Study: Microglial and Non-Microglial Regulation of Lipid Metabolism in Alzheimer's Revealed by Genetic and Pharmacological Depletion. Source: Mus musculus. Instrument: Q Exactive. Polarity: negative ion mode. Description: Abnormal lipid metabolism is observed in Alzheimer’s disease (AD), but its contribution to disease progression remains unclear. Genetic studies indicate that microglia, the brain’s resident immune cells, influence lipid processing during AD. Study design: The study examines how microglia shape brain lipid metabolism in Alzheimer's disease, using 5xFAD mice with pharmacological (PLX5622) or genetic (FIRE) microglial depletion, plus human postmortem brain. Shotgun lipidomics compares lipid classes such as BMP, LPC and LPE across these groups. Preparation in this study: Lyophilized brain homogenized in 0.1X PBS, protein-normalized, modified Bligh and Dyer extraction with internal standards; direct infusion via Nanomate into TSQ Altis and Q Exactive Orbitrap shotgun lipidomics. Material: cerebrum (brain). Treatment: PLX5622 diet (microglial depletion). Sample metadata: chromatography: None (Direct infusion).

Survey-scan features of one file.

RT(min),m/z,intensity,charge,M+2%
1.17,794.894,6.2e4,-,-
1.17,814.558,6.1e4,-,-
1.17,775.437,6.1e4,-,-
1.17,611.094,5.9e4,-,-
1.17,878.893,5.9e4,-,-
1.17,856.655,5.6e4,-,-
1.17,938.830,5.5e4,-,-
1.17,976.925,5.2e4,-,-
1.17,738.500,5.1e4,-,-
1.17,551.954,4.9e4,-,-
1.17,927.888,4.8e4,-,-
1.17,862.393,4.8e4,-,-
1.17,806.931,4.8e4,-,-
1.17,622.956,4.7e4,-,-
1.17,784.936,4.7e4,-,-
1.17,606.887,4.7e4,-,-
1.17,936.935,4.6e4,-,-
1.17,730.948,4.6e4,-,-
1.17,683.936,4.6e4,-,-
1.17,861.546,4.6e4,-,-
1.17,950.921,4.3e4,-,-
1.17,763.942,4.3e4,-,-
1.17,916.919,4.2e4,-,-
1.17,827.620,4.2e4,-,-
1.17,751.436,4.2e4,-,-
1.17,585.451,4.2e4,-,-
1.17,661.905,4.1e4,-,-
1.17,646.951,4.0e4,-,-
1.17,819.947,3.8e4,-,-
1.17,584.812,3.7e4,-,-
1.17,777.902,3.7e4,-,-
1.17,978.886,3.7e4,-,-
1.17,854.932,3.7e4,-,-
1.17,880.942,3.5e4,-,-
1.17,651.443,3.3e4,2,-
1.17,570.952,3.2e4,-,-
1.17,836.941,3.2e4,-,-
1.17,796.938,3.1e4,-,-
1.17,821.514,3.0e4,-,-
1.17,784.433,2.9e4,-,-
1.17,945.387,2.7e4,-,-
1.18,680.954,1.2e5,-,-
1.18,766.537,1.2e5,1,-
1.18,990.922,1.1e5,-,-
1.18,956.921,1.1e5,-,-
1.18,957.921,1.1e5,-,-
1.18,809.430,1.0e5,1,-
1.18,808.511,1.0e5,1,-
1.18,573.328,9.0e4,-,-
1.18,723.495,8.9e4,1,-
1.18,756.380,8.9e4,-,-
1.18,674.941,8.9e4,2,-
1.18,806.495,8.7e4,-,-
1.18,577.454,8.6e4,-,-
1.18,576.447,8.4e4,-,-
1.18,780.948,8.1e4,-,-
1.18,992.416,8.0e4,-,-
1.18,642.448,7.7e4,-,-
1.18,762.505,7.6e4,1,-
1.18,893.428,7.4e4,-,-
1.18,746.510,7.4e4,-,-
1.18,942.420,7.2e4,-,-
1.18,868.948,7.1e4,-,-
1.18,774.543,7.0e4,-,-
1.18,842.431,6.9e4,-,-
1.18,892.424,6.4e4,-,-
1.18,733.934,6.4e4,-,-
1.18,574.955,6.2e4,-,-
1.18,718.464,6.2e4,1,-
1.18,958.767,6.1e4,-,-
1.18,994.881,5.9e4,-,-
1.18,702.514,5.9e4,-,-
1.18,984.633,5.9e4,1,-
1.18,617.355,5.7e4,-,-
1.18,650.401,5.6e4,-,-
1.18,725.440,5.5e4,-,-
1.18,788.941,5.4e4,-,-
1.18,900.923,5.3e4,-,-
1.18,695.476,5.2e4,-,-
1.18,922.919,5.1e4,-,-
1.18,750.542,5.0e4,-,-
1.18,970.937,4.9e4,-,-
1.18,933.920,4.8e4,-,-
1.18,557.334,4.7e4,-,-
1.18,998.649,4.6e4,1,-
1.18,587.344,4.6e4,-,-
1.18,888.934,4.6e4,-,-
1.18,772.526,4.3e4,-,-
1.18,659.548,4.3e4,-,-
1.18,840.932,4.2e4,-,-
1.18,887.476,4.1e4,-,-
1.18,729.404,4.1e4,-,-
1.18,653.479,4.0e4,-,-
1.18,804.515,3.9e4,-,-
1.18,854.494,3.9e4,1,-
1.18,906.925,3.9e4,-,-
1.18,586.399,3.8e4,-,-
1.18,858.429,3.8e4,-,-
1.18,601.360,3.8e4,-,-
1.18,782.495,3.7e4,-,-
